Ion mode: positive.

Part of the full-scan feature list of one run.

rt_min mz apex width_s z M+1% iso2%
0.70 129.043 3.0e2 4 - - -
0.70 111.015 2.3e2 5 - - -
0.70 200.980 1.9e2 4 - - -
0.70 170.073 1.2e2 4 - - -
0.70 128.026 1.1e2 4 - - -
0.70 114.993 1.0e2 4 - - -
0.70 641.890 1.0e2 3 - - -
0.70 639.895 9.4e1 2 - - -
0.70 184.967 8.5e1 4 - - -
0.70 671.844 7.7e1 3 - - -
0.70 183.969 7.6e1 3 - - -
0.70 669.849 7.4e1 3 - - -
0.70 189.105 4.7e1 2 - - -
0.70 147.057 4.6e1 4 - - -
0.71 110.005 7.3e2 3 - - -
0.71 223.996 3.1e2 4 - - -
0.71 182.968 2.5e2 4 - - -
0.71 254.952 1.5e2 4 - - -
0.71 268.957 1.0e2 4 - - -
0.71 151.043 9.2e1 4 - - -
0.71 384.937 8.5e1 4 - - -
0.71 299.906 6.8e1 4 - - -
0.71 112.970 6.3e1 4 - - -
0.71 201.982 5.6e1 3 - - -
0.71 270.958 4.8e1 4 - - -
0.71 296.951 4.4e1 4 - - -
0.72 112.012 2.4e2 4 1 7 -
0.72 213.923 1.5e2 4 - - -
0.72 382.942 1.0e2 4 - - -
0.72 415.891 6.4e1 3 - - -
0.72 131.043 5.1e1 3 - - -
0.73 140.967 2.3e2 4 - - -
0.73 231.932 7.5e1 3 - - -
0.73 123.046 5.4e1 3 - - -
0.73 127.032 5.1e1 2 - - -
0.74 141.969 8.0e1 3 - - -
0.75 320.876 4.5e2 2 - - -
0.77 442.807 2.5e2 3 - - -
0.77 528.766 1.6e2 3 - - -
0.77 694.692 1.4e2 4 - - -
0.77 444.803 1.1e2 3 - - -
0.77 946.577 1.1e2 2 - - -
0.77 1116.496 1.0e2 3 - - -
0.77 696.691 7.8e1 2 - - -
0.77 1166.480 6.3e1 3 - - -
0.77 1198.473 6.3e1 2 - - -
0.78 544.740 6.2e2 5 - - -
0.78 526.768 3.4e2 3 - - -
0.78 274.883 2.8e2 3 - - -
0.78 546.739 1.4e2 4 - - -
0.78 778.657 1.2e2 5 - - -
0.78 628.702 1.2e2 3 - - -
0.78 190.918 1.2e2 2 - - -
0.78 796.627 1.1e2 3 - - -
0.78 1039.508 5.2e1 3 - - -
0.78 293.865 5.0e1 3 - - -
0.78 997.541 4.9e1 3 - - -
0.79 290.853 2.9e3 3 - - -
0.79 542.739 1.2e3 3 - - -
0.79 292.855 9.4e2 4 - - -
0.79 458.778 8.8e2 4 - - -
0.79 460.779 4.6e2 3 - - -
0.79 710.665 1.9e2 3 - - -
0.79 884.553 1.6e2 2 - - -
0.79 464.742 1.5e2 2 - - -
0.79 291.861 1.3e2 3 - - -
0.79 880.583 1.3e2 2 - - -
0.79 712.663 1.2e2 4 - - -
0.79 964.550 1.2e2 3 - - -
0.79 543.752 9.8e1 3 - - -
0.79 1050.498 8.3e1 4 - - -
0.79 952.544 8.0e1 3 - - -
0.79 786.605 7.5e1 3 - - -
0.79 702.652 7.2e1 3 - - -
0.79 870.575 7.1e1 2 - - -
0.79 207.902 7.0e1 2 - - -
0.79 1300.387 6.4e1 2 - - -
0.79 1282.428 5.3e1 2 - - -
0.79 714.660 5.0e1 4 - - -
0.79 210.891 4.6e1 3 - - -
0.79 206.887 1.7e3 3 - - -
0.79 122.927 9.9e2 4 - - -
0.79 208.892 6.1e2 3 - - -
0.79 124.929 2.1e2 3 - - -
0.79 374.821 1.9e2 3 - - -
0.79 634.665 1.7e2 2 - - -
0.79 294.856 1.4e2 3 - - -
0.79 1130.467 9.3e1 3 - - -
0.79 550.699 9.0e1 2 - - -
0.79 1007.531 5.8e1 3 - - -
0.80 718.630 1.7e2 4 - - -
0.81 214.855 1.2e2 2 - - -
0.82 185.039 5.5e2 2 - - -
0.82 448.767 7.4e1 3 - - -
0.82 990.517 5.7e1 3 - - -
0.83 147.081 3.6e2 3 - - -
0.83 174.900 2.2e2 3 - - -
0.83 134.051 9.4e1 2 - - -
0.83 105.116 7.0e1 3 - - -
0.84 184.080 1.0e2 3 - - -
